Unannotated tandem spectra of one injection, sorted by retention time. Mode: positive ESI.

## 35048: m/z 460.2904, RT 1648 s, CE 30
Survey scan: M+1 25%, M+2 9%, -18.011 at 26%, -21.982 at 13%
mz=88.1120 int=822, mz=102.1273 int=804, mz=119.0853 int=1000, mz=125.9756 int=609, mz=263.2967 int=671, mz=269.7542 int=667, mz=363.9817 int=771, mz=380.2909 int=700, mz=439.3432 int=719

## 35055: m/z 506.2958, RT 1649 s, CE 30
mz=88.1122 int=1000, mz=97.0647 int=562, mz=99.0440 int=861, mz=122.8615 int=537, mz=199.9346 int=463

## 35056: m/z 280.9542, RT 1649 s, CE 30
mz=56.3291 int=134, mz=85.2049 int=126, mz=85.4812 int=129, mz=104.2518 int=151, mz=104.9920 int=1000, mz=123.0804 int=180

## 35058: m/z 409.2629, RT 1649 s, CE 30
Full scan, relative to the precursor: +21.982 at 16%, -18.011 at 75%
mz=56.2236 int=794, mz=62.3319 int=869, mz=72.3106 int=776, mz=88.1117 int=810, mz=115.0757 int=1000, mz=138.2861 int=857, mz=229.5186 int=793, mz=387.2495 int=980

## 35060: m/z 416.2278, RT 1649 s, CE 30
mz=88.1120 int=1000, mz=197.2037 int=317, mz=334.8851 int=326, mz=349.3687 int=353

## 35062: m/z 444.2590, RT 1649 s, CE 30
mz=69.8095 int=607, mz=76.3508 int=696, mz=88.1122 int=1000, mz=323.2993 int=692

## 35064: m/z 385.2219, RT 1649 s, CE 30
mz=59.0603 int=579, mz=88.1120 int=1000, mz=97.0648 int=914, mz=109.0645 int=630, mz=114.1365 int=585, mz=123.0419 int=685, mz=124.1436 int=525, mz=196.0704 int=582, mz=385.2254 int=598

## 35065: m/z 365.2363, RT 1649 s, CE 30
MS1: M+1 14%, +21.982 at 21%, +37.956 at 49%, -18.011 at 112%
mz=59.0607 int=1000, mz=65.8856 int=625, mz=84.1526 int=537, mz=109.3805 int=570, mz=122.8245 int=501, mz=138.3644 int=564, mz=170.3111 int=576, mz=321.8579 int=712

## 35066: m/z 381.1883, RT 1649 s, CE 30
mz=292.6835 int=696, mz=329.6008 int=624, mz=381.1917 int=1000

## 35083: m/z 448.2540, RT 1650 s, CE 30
mz=88.1120 int=1000, mz=97.0649 int=282, mz=122.9749 int=156, mz=123.0803 int=201

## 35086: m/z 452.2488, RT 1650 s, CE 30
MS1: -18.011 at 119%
mz=75.5156 int=743, mz=78.7504 int=699, mz=99.0438 int=1000, mz=108.0054 int=703, mz=143.3353 int=676

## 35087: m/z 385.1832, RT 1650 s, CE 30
mz=88.1115 int=709, mz=97.0645 int=1000, mz=109.0644 int=558, mz=138.9908 int=561, mz=148.8432 int=571, mz=385.1820 int=698

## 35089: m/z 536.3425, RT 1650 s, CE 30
mz=87.5060 int=807, mz=187.6703 int=873, mz=231.9357 int=866, mz=242.6018 int=1000

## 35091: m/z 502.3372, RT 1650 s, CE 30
mz=88.1120 int=1000, mz=97.0648 int=659, mz=126.8537 int=802, mz=154.0863 int=713, mz=309.0859 int=704

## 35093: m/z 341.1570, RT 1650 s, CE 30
mz=69.0103 int=779, mz=117.8368 int=746, mz=209.0781 int=1000, mz=272.8118 int=882, mz=341.1542 int=975

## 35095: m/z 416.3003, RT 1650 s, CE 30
mz=65.7738 int=440, mz=66.4155 int=400, mz=74.0965 int=481, mz=88.1121 int=1000, mz=131.4222 int=424

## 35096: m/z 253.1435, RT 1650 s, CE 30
mz=86.7641 int=802, mz=92.5676 int=773, mz=123.0805 int=865, mz=159.9811 int=834, mz=253.1409 int=1000

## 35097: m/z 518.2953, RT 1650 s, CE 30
mz=59.9671 int=719, mz=88.1117 int=1000, mz=98.0482 int=780, mz=102.1276 int=896, mz=107.0297 int=865, mz=143.8928 int=689

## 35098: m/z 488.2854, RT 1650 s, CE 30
mz=78.0449 int=735, mz=88.1121 int=1000, mz=152.0434 int=751, mz=220.9434 int=725

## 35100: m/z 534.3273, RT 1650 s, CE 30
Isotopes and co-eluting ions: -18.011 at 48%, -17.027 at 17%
mz=88.1118 int=1000, mz=140.9866 int=619, mz=168.0076 int=564, mz=396.7426 int=621

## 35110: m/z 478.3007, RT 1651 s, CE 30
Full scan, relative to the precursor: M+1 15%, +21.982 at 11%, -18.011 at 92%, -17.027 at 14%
mz=64.9560 int=827, mz=97.0651 int=948, mz=101.0596 int=1000, mz=109.0339 int=693, mz=251.0294 int=667

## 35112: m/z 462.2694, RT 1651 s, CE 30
mz=88.1122 int=1000, mz=97.0647 int=484, mz=99.0437 int=412, mz=102.1275 int=535, mz=114.9982 int=359, mz=115.0746 int=294, mz=169.0875 int=356, mz=333.8011 int=363

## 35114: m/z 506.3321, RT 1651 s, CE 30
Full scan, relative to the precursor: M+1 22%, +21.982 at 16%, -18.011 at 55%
mz=59.0605 int=324, mz=88.1119 int=1000, mz=97.0650 int=476, mz=99.0437 int=543, mz=107.0205 int=312, mz=113.0595 int=308, mz=115.9564 int=297, mz=129.1327 int=270, mz=351.1087 int=310, mz=354.7278 int=303, mz=379.0287 int=307

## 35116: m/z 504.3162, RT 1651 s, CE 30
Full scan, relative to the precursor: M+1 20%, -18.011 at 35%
mz=59.0603 int=392, mz=88.1117 int=1000, mz=91.0441 int=278, mz=97.0638 int=315

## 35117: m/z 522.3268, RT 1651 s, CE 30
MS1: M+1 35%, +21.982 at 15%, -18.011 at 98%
mz=59.0604 int=821, mz=88.1123 int=1000, mz=101.0590 int=837, mz=103.0345 int=722, mz=114.1512 int=756, mz=115.0759 int=713, mz=299.7342 int=757

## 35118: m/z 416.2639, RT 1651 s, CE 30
mz=69.2585 int=337, mz=74.0964 int=383, mz=88.1120 int=1000, mz=88.6412 int=340, mz=127.7330 int=300, mz=141.9426 int=260

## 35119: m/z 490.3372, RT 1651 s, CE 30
mz=59.0604 int=307, mz=74.0962 int=304, mz=88.1119 int=1000, mz=99.0445 int=333, mz=240.8871 int=279, mz=283.8825 int=261

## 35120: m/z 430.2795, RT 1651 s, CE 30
mz=79.9049 int=602, mz=88.1117 int=1000, mz=91.8797 int=550, mz=106.0758 int=625, mz=132.1317 int=625, mz=169.8366 int=553, mz=382.8172 int=654

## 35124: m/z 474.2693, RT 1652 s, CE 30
mz=56.6232 int=411, mz=64.4057 int=487, mz=67.3117 int=449, mz=84.6261 int=455, mz=88.1119 int=1000, mz=101.5276 int=483, mz=113.8249 int=445, mz=123.0804 int=485, mz=440.6389 int=477

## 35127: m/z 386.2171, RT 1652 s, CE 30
mz=74.0965 int=365, mz=88.1119 int=1000, mz=102.1276 int=258, mz=111.8623 int=271, mz=151.0324 int=271, mz=259.9279 int=252

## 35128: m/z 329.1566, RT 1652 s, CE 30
mz=151.0712 int=832, mz=181.9363 int=892, mz=189.9818 int=970, mz=212.2521 int=948, mz=309.1831 int=1000, mz=329.1557 int=944

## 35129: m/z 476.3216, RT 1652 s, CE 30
mz=59.0600 int=570, mz=88.1120 int=1000, mz=97.0648 int=906, mz=99.0439 int=548, mz=113.0592 int=600, mz=165.0374 int=630

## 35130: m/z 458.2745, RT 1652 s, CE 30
mz=53.9206 int=620, mz=55.7965 int=555, mz=69.3954 int=561, mz=76.3969 int=553, mz=88.1119 int=1000, mz=92.8042 int=709, mz=256.4968 int=608, mz=302.5032 int=608, mz=361.2149 int=627

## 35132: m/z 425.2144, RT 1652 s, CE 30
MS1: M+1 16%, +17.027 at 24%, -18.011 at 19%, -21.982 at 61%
mz=116.0468 int=704, mz=116.9711 int=867, mz=123.0411 int=875, mz=211.1134 int=757, mz=223.9072 int=789, mz=225.1594 int=773, mz=425.2167 int=1000

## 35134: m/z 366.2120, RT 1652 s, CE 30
mz=56.0391 int=791, mz=60.0128 int=701, mz=65.8903 int=745, mz=69.8931 int=906, mz=84.0578 int=662, mz=85.1105 int=683, mz=91.1180 int=659, mz=92.9862 int=668, mz=93.9648 int=755, mz=95.0784 int=761, mz=104.0119 int=643, mz=109.0844 int=800, mz=115.1438 int=753, mz=120.0691 int=807, mz=121.9957 int=749, mz=138.9281 int=774, mz=147.0796 int=660, mz=151.0575 int=707, mz=153.0214 int=737, mz=160.1592 int=733, mz=169.0794 int=755, mz=178.1926 int=732, mz=179.0519 int=800, mz=222.9447 int=852, mz=225.7881 int=749, mz=228.0698 int=741, mz=229.1774 int=848, mz=237.8546 int=721, mz=238.8034 int=709, mz=250.7337 int=918, mz=254.0932 int=670, mz=296.8557 int=825, mz=317.0817 int=675, mz=341.9261 int=1000, mz=348.2802 int=786

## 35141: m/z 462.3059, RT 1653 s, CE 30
mz=59.0605 int=342, mz=74.0955 int=344, mz=88.1119 int=1000, mz=102.1282 int=543, mz=113.0596 int=384, mz=115.0749 int=380, mz=426.2891 int=355

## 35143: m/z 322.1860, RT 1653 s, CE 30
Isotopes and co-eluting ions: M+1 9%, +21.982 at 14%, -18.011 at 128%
mz=62.0454 int=794, mz=80.7090 int=1000, mz=103.2895 int=740, mz=108.0041 int=836, mz=146.3101 int=928

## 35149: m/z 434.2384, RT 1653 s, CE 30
mz=59.0603 int=530, mz=64.9517 int=453, mz=74.0966 int=615, mz=88.1123 int=1000, mz=97.0649 int=890, mz=123.0798 int=501, mz=159.1253 int=431, mz=310.7723 int=443, mz=349.0656 int=498

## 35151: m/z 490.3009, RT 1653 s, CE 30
mz=59.0603 int=516, mz=74.0961 int=352, mz=88.1121 int=1000, mz=99.0440 int=399, mz=111.0797 int=436, mz=123.0801 int=495, mz=153.0800 int=413, mz=283.1146 int=330

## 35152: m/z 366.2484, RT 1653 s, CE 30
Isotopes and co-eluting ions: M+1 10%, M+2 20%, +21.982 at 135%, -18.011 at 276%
mz=56.3082 int=950, mz=64.1106 int=948, mz=70.6295 int=877, mz=81.1494 int=959, mz=105.7039 int=1000, mz=294.3724 int=934, mz=325.3770 int=914

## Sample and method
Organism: Caenorhabditis elegans
Instrument: Thermo Orbitrap ID-X Tribrid
Study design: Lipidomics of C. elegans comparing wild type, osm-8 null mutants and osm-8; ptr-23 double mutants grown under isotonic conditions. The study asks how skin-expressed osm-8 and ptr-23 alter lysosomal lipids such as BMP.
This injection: medium: NGM plates with OP50, 51 mM NaCl; time: day 1 adult; genotype: osm-8(dr170) ptr-23(dr180) double mutant; method: positive mode lipidomics, C18; material: whole worms (day 1 adults)
Title: Soma to neuron communication links stress adaptation to stress avoidance behavior
